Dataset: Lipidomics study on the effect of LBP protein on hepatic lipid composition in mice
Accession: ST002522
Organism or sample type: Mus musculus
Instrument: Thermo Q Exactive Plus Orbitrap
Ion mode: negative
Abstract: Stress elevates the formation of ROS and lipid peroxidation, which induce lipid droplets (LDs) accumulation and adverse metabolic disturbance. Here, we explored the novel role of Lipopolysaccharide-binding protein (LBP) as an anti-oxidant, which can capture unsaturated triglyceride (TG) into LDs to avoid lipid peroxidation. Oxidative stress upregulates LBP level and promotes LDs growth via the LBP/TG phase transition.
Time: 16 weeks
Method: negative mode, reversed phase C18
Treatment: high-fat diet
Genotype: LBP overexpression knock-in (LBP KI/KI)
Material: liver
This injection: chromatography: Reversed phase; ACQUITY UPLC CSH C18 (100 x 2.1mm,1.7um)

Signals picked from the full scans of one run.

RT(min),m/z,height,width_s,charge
14.01,232.9129,5.5e4,86,-
14.01,605.8848,4.4e4,85,-
14.03,672.8555,7.7e4,90,-
14.03,656.8104,7.2e4,36,-
14.03,568.8366,6.7e4,109,-
14.03,594.8493,4.9e4,8,1
14.03,874.7032,4.7e4,7,-
14.03,325.9040,4.3e4,40,-
14.03,280.9364,3.8e4,45,-
14.03,540.9007,3.5e4,30,-
14.05,805.6187,4.4e4,26,-
14.05,526.8645,4.4e4,27,-
14.05,460.3274,3.9e4,19,-
14.05,289.8834,3.8e4,45,-
14.05,860.7740,3.5e4,25,-
14.07,650.8645,1.5e5,167,-
14.07,691.5330,6.6e4,37,1
14.07,214.9923,5.1e4,24,-
14.12,694.6314,1.9e5,5,1
14.12,684.6025,6.9e4,5,-
14.12,711.6226,4.8e4,5,-
14.12,380.8606,3.8e4,136,-
14.14,686.6063,4.1e4,10,-
14.14,303.1428,3.6e4,48,-
14.17,680.6163,1.8e5,7,-
14.17,686.8335,3.8e4,44,-
14.17,682.8174,3.7e4,77,-
14.19,658.5880,1.8e5,7,1
14.21,685.6062,9.0e4,10,-
14.24,708.8241,7.7e4,96,-
14.24,788.5380,6.7e4,6,-
14.24,256.8612,3.5e4,13,-
14.26,368.8869,1.4e5,174,-
14.26,634.8868,5.2e4,26,-
14.26,352.9096,3.9e4,45,-
14.28,712.6423,2.1e5,7,1
14.28,702.6135,1.2e5,7,-
14.28,729.6323,5.0e4,7,-
14.28,293.2103,3.5e4,45,-
14.31,1094.2962,4.3e4,32,-
14.33,316.8845,3.5e4,99,-
14.35,504.8618,1.3e5,171,-
14.35,693.5929,6.8e4,5,-
14.35,400.8453,4.5e4,60,-
14.35,255.1947,3.5e4,71,-
14.37,510.8782,2.4e5,170,-
14.37,238.9299,2.1e5,173,-
14.37,710.6266,9.9e4,7,1
14.37,718.8515,8.5e4,155,-
14.37,662.8311,7.1e4,25,-
14.37,215.0237,6.0e4,44,-
14.37,724.8000,5.6e4,53,-
14.37,312.8734,5.4e4,100,-
14.37,264.9326,3.9e4,56,-
14.39,792.5331,2.2e5,5,1
14.39,700.5975,8.4e4,5,-
14.39,1090.3012,3.8e4,14,-
14.39,506.3324,3.6e4,63,-
14.42,588.6877,2.3e5,48,-
14.42,301.5420,7.9e4,7,-
14.42,313.8636,5.2e4,51,-
14.44,587.2361,4.7e4,78,-
14.44,712.8337,4.1e4,62,-
14.44,828.3896,3.5e4,27,-
14.46,503.8784,1.0e5,173,-
14.46,472.8305,8.1e4,15,-
14.46,522.8311,4.1e4,85,-
14.46,392.8355,4.1e4,188,-
14.51,458.8633,4.6e4,49,-
14.56,589.8976,5.4e4,47,-
14.56,594.8415,5.3e4,36,-
14.56,253.1426,4.0e4,60,-
14.56,214.0128,3.7e4,21,-
14.56,275.1482,3.6e4,77,-
14.58,512.8752,9.5e4,109,-
14.58,827.3861,9.2e4,29,-
14.58,728.8080,4.2e4,69,-
14.58,253.1791,3.7e4,43,-
14.60,469.9102,7.7e4,113,-
14.60,459.8811,4.2e4,118,-
14.63,452.8457,8.8e4,170,-
14.63,317.9491,7.0e4,239,-
14.63,330.8651,5.1e4,95,-
14.63,704.8104,4.9e4,116,-
14.63,272.8335,4.5e4,234,-
14.63,426.8464,3.6e4,67,-
14.63,292.7712,3.5e4,16,-
14.65,582.8048,4.1e4,30,-
14.65,229.1790,3.7e4,69,-
14.67,598.8503,2.0e5,173,-
14.67,764.5388,2.0e5,7,-
14.67,572.8495,1.1e5,171,-
14.67,682.6312,8.0e4,5,-
14.67,574.8469,4.2e4,77,-
14.69,240.9268,7.8e4,165,-
14.72,214.9913,5.7e4,26,-
14.72,1092.2991,4.0e4,41,-
14.74,494.6145,4.2e4,16,-
14.76,384.8596,1.8e5,174,-
14.76,646.8529,1.1e5,108,-
14.76,500.8494,9.1e4,94,-
14.76,358.9561,3.9e4,12,-
14.76,522.1918,3.6e4,14,-
14.78,762.6183,1.3e5,5,-
14.78,376.9008,1.1e5,170,-
14.78,520.8327,9.6e4,109,-
14.78,324.8484,4.8e4,12,-
14.78,570.8343,4.6e4,37,-
14.78,698.7940,3.5e4,10,-
14.81,374.9041,2.6e5,173,-
14.81,578.8660,1.8e5,111,-
14.81,656.8816,1.8e5,171,-
14.81,707.6090,1.3e5,5,-
14.81,443.8626,9.8e4,136,-
14.81,404.8794,8.0e4,265,-
14.81,537.0941,4.4e4,133,-
14.81,323.9069,3.9e4,57,-
14.81,575.8607,3.7e4,34,-
14.83,316.8724,9.5e4,174,-
14.83,453.9232,7.9e4,92,-
14.83,265.9489,5.6e4,59,-
14.83,366.8723,5.5e4,44,-
14.83,786.8389,5.4e4,167,-
14.83,638.8220,4.1e4,59,-
14.83,234.1561,4.1e4,35,-
14.83,536.8185,3.6e4,14,-
14.83,496.9459,3.5e4,11,-
14.85,308.9139,1.1e5,173,-
14.85,714.8397,9.0e4,107,-
14.85,472.9140,5.3e4,14,-
14.85,730.8167,4.6e4,30,-
14.85,572.1750,4.0e4,25,-
14.85,547.8528,4.0e4,15,-
14.85,203.0907,3.9e4,82,-
14.88,432.8623,6.9e4,89,-
14.88,526.8503,5.1e4,99,-
14.88,443.8280,3.9e4,26,-
14.88,384.8724,3.7e4,16,-
14.88,214.0129,3.6e4,14,-
14.88,446.8292,3.5e4,26,-
14.90,380.7115,2.4e5,14,-
14.90,333.9359,8.2e4,170,-
14.90,434.8594,5.2e4,105,-
14.92,496.7517,3.8e4,22,-
14.92,1092.2997,3.8e4,16,-
14.94,494.8334,3.9e4,29,-
14.97,534.8261,5.2e4,56,-
14.97,391.8941,3.7e4,8,-
14.99,634.8876,3.9e4,12,-
14.99,282.2500,3.7e4,19,-
15.01,392.8534,4.3e4,86,-
15.01,229.1790,3.6e4,40,-
15.01,207.8681,3.5e4,24,-
15.03,214.9923,5.0e4,43,-
15.06,790.5542,2.0e5,6,-
15.06,1445.9395,6.1e4,11,1
15.06,538.8564,4.0e4,35,-
15.06,374.8308,3.6e4,108,-
15.06,828.3889,3.6e4,26,-
15.08,686.6186,1.1e5,5,-
15.08,444.8882,9.8e4,173,-
15.10,696.6476,2.0e5,7,-
15.10,1495.9543,1.0e5,7,1
15.10,636.8237,6.2e4,61,-
15.10,682.8185,3.5e4,51,-
15.12,215.0634,5.1e4,23,-
15.12,388.8234,4.3e4,87,-
15.12,391.8938,3.7e4,16,-
15.15,588.8209,1.0e5,85,-
15.15,571.8658,5.8e4,215,-
15.15,475.8835,3.5e4,23,-
15.17,511.8494,5.5e4,144,-
15.17,228.9010,4.0e4,42,-
15.17,638.8208,3.8e4,16,-
15.17,492.8951,3.6e4,33,-
15.19,790.5537,2.6e5,6,1
15.19,708.6470,1.5e5,6,-
15.19,698.6179,9.1e4,6,-
15.22,364.8752,6.2e4,79,-
15.22,256.8610,4.7e4,104,-
15.22,660.8192,4.2e4,11,-
15.24,466.8389,6.3e4,14,-
15.24,289.8832,4.8e4,141,-
15.24,352.9095,4.0e4,55,-
15.26,398.8520,8.3e4,109,-
15.26,502.8467,5.7e4,62,-
15.26,456.8101,3.6e4,35,-
15.28,394.8503,4.1e4,86,-
15.31,1493.9326,5.2e4,5,-
15.33,1443.9218,1.4e5,6,1
15.33,215.0663,5.7e4,16,-
15.35,700.4776,3.6e4,79,-
15.35,216.0174,3.5e4,58,-
15.38,446.6370,2.1e5,7,-
15.38,448.6360,1.3e5,13,-
15.38,298.8527,6.9e4,11,-
15.38,262.8046,6.6e4,78,-
15.38,1548.8794,6.3e4,6,-
15.38,1595.8831,6.2e4,6,1
15.38,469.0181,6.0e4,23,-
